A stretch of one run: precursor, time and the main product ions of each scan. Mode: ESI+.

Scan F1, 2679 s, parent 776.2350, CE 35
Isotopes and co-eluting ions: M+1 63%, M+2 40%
**Dominant (50-100%)** 371.0392, 702.3278
**Major (15-50%)** 267.0537, 281.2254, 354.9094, 399.2313, 503.0831, 631.4578, 645.0157, 701.5453, 730.3477, 740.0735, 740.7697, 746.2881, 753.7913, 757.3932, 758.0488, 758.6538

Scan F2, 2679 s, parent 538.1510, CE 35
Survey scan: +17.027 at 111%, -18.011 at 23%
**Dominant (50-100%)** 519.4420, 520.6066
**Major (15-50%)** 425.3545, 463.1015, 469.8342, 492.0720, 497.1099, 502.0966, 507.3130, 510.3430, 521.5621, 522.7805, 529.7201
**Minor (4-15%)** 268.2785, 282.9566, 327.2919, 385.9515, 481.7723

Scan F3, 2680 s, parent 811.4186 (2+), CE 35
**Dominant (50-100%)** 736.2954, 737.0255
**Major (15-50%)** 666.0561, 679.8068, 680.4744, 722.6416, 788.0731, 1164.5100, 1165.5139
**Minor (4-15%)** 727.8508, 788.8500, 793.3983, 794.1202, 801.6282, 994.4517, 1065.5020, 1221.5830, 1222.4858

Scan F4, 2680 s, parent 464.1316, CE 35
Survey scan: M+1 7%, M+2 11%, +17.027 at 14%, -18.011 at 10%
**Dominant (50-100%)** 195.0081, 209.0755
**Major (15-50%)** 193.0890, 193.9579, 208.0987, 445.4510
**Minor (4-15%)** 196.1000, 207.0110, 209.9797, 211.0543, 212.0860, 227.0510, 417.6545, 446.5070
**Trace (0-4%)** 213.0763

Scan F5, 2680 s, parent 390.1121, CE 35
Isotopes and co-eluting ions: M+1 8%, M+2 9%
**Dominant (50-100%)** 137.1363, 308.0096, 372.2287
**Major (15-50%)** 163.9859, 165.0385, 178.2035, 206.9015, 250.8350, 298.0316, 339.2787, 344.2704, 358.2588, 371.2834, 374.6537, 375.2671, 376.0811, 381.8030
**Minor (4-15%)** 119.1032

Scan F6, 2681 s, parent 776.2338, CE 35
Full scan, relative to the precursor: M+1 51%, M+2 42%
**Dominant (50-100%)** 281.0466, 429.1072, 645.8221, 701.8616, 740.5089, 757.3132
**Major (15-50%)** 341.2355, 370.9257, 502.8633, 505.4163, 636.7201, 688.2668, 715.5126, 726.7629, 745.9020, 754.2192, 758.3406, 766.8333

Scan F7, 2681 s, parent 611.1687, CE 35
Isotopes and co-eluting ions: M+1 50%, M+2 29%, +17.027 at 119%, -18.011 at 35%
**Dominant (50-100%)** 398.2617, 449.2661
**Major (15-50%)** 397.2975, 448.2394, 578.2208
**Minor (4-15%)** 195.1635, 196.1302, 236.1579, 365.2900, 366.2352, 368.1955, 369.0877, 399.3181, 436.2194, 437.2151, 450.2547, 579.3738, 593.2966

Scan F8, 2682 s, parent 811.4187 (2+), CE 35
**Dominant (50-100%)** 736.6173
**Major (15-50%)** 679.8544, 680.5408, 737.5291, 788.1207, 1164.5283
**Minor (4-15%)** 666.0655, 722.6501, 727.6782, 789.0458, 793.2145, 801.7648, 1065.5775, 1066.6157, 1165.5137, 1221.5588
**Trace (0-4%)** 994.5023, 1222.6053

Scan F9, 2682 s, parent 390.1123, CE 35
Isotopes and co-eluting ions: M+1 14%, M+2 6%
**Dominant (50-100%)** 308.0348, 372.3185
**Major (15-50%)** 137.1409, 165.1656, 371.3197
**Minor (4-15%)** 139.1301, 178.1667, 192.0905, 249.9571, 278.7559, 319.0578, 321.9526, 324.2504, 340.9232, 344.3680, 347.2823, 350.0637, 375.2333

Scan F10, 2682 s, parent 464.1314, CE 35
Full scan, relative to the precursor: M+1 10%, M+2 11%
**Dominant (50-100%)** 195.0685, 209.0538
**Major (15-50%)** 193.0526, 194.0510, 208.2104, 210.1164, 446.3138
**Minor (4-15%)** 196.0389, 207.0193, 211.0786, 212.9916, 227.0023, 335.3906, 427.9984, 445.3788
**Trace (0-4%)** 179.0032, 192.1547, 267.3198

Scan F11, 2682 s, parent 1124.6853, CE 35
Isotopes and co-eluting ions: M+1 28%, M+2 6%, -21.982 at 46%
**Dominant (50-100%)** 1065.6641, 1066.6477
**Major (15-50%)** 1106.6743
**Minor (4-15%)** 994.5867, 995.6670, 1067.7213, 1096.7418, 1105.6387
**Trace (0-4%)** 1038.6644

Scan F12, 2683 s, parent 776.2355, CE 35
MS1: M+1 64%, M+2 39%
**Dominant (50-100%)** 281.0587, 371.0897, 502.8324, 645.5522, 701.9307, 740.5724
**Major (15-50%)** 265.2941, 341.1581, 398.1996, 429.1589, 444.9437, 462.2872, 519.0193, 553.3145, 625.3777, 753.7645, 757.9659
**Minor (4-15%)** 488.9900

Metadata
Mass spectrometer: LTQ-FT (Thermo Fisher Scientific)
Sample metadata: blank or medium control
Data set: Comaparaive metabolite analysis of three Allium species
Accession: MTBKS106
